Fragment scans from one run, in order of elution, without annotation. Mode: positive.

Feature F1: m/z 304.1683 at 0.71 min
++++ (over 60%): 245.129 217.134
+++ (25 to 60%): 200.107
++ (5 to 25%): 246.130 98.059 120.079 172.112 175.087 130.064 218.135 201.107 244.142 287.150
+ (up to 5%): 91.053 159.092 170.093 132.080 84.083

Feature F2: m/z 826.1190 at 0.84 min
++++ (over 60%): 622.029
+++ (25 to 60%): 188.071
++ (5 to 25%): 623.033 205.097

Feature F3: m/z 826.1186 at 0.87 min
++++ (over 60%): 622.029
+++ (25 to 60%): 188.070
++ (5 to 25%): 623.031 205.097

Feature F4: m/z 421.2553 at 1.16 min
++++ (over 60%): 304.177
+++ (25 to 60%): 245.128 118.086
++ (5 to 25%): 217.134 246.130 287.147 277.117 136.074 120.080 185.103
+ (up to 5%): 256.110 305.178 361.081 146.070 226.944 288.150 263.129 362.070 98.064 128.064 230.133

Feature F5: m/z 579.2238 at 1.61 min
++++ (over 60%): 317.094
++ (5 to 25%): 285.121 335.067 333.063 266.114 288.200 171.082 437.669 389.036 301.054 114.944 318.950 367.037 254.107 220.165 332.158
+ (up to 5%): 283.151 376.137 263.141 300.110 350.055 437.012 571.228 167.030 323.051 171.108 266.089

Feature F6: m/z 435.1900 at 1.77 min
++++ (over 60%): 207.055
+++ (25 to 60%): 179.059 225.065 293.128 247.120 161.049
++ (5 to 25%): 189.045 229.111 339.137 171.034 275.112 243.080 321.117 143.039 253.063 303.110 180.061 319.058 197.071 153.022 226.066 235.052 248.129 294.136
+ (up to 5%): 302.120 110.076 116.084 181.068 322.121 302.069 311.136

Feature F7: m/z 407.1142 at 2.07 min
++++ (over 60%): 333.076 315.061
+++ (25 to 60%): 297.057
++ (5 to 25%): 130.067 141.103 351.086 120.083 259.111 407.118 84.043 221.060 316.069 86.104 132.097 325.071 334.077 232.121 244.123 109.029 201.014 269.020 343.177 233.120 176.077 230.135 161.091 91.060 326.163 184.897 164.113 268.133
+ (up to 5%): 188.041 152.106 318.077 323.201 392.152

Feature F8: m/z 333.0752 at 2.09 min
++++ (over 60%): 333.077
+++ (25 to 60%): 315.066 297.054
++ (5 to 25%): 149.060 250.076 232.064 173.130 214.050
+ (up to 5%): 316.064 158.009 121.991 206.003 215.059 315.129 146.058 241.060 287.073 298.068 248.061 156.052 299.063 120.075 190.017 174.138 234.159 274.164 126.090 313.023 164.997 260.033 194.036 121.085 163.089 289.092 174.055 268.050

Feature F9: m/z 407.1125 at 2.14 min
++++ (over 60%): 333.078
+++ (25 to 60%): 297.057 315.066
++ (5 to 25%): 334.083 120.083 231.118 132.102 225.110 86.094 184.111 200.063 130.999 214.058 316.069 151.034 240.051 245.936 204.138 266.069 175.014 225.156 249.935 336.920 185.106 251.067 298.058 405.174 407.117 116.108 231.009 306.061 183.107 322.803 345.171 134.069
+ (up to 5%): 276.968

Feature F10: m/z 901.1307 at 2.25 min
++++ (over 60%): 280.107 644.009
++ (5 to 25%): 281.109 645.007
+ (up to 5%): 561.023

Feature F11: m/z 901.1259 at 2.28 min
++++ (over 60%): 280.105
+++ (25 to 60%): 644.010
++ (5 to 25%): 281.111 645.016
+ (up to 5%): 298.117 722.035

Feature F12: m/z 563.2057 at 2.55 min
++++ (over 60%): 301.073
++ (5 to 25%): 359.150 136.078 157.098 270.147 302.077 466.184 340.190 197.062 129.099 303.077 355.158 337.107 173.125 245.054 84.085 427.218 364.127 223.119 337.154 329.159 185.035 270.101 296.192 195.079 226.148 225.052 245.144 469.107 166.979 537.156 352.980 258.184 215.115 372.234 488.173

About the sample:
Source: Mus musculus
Mass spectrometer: impact
Study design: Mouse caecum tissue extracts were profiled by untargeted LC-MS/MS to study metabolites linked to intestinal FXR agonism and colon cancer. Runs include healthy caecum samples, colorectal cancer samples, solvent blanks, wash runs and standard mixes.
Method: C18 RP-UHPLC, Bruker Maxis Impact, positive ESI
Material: caecum tissue
Health: healthy
Extract: methanol-water (1:1)
Project: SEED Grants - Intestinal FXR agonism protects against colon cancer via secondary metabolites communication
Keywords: SEED Grants, Mouse, GNPS, Metabolomics
MassIVE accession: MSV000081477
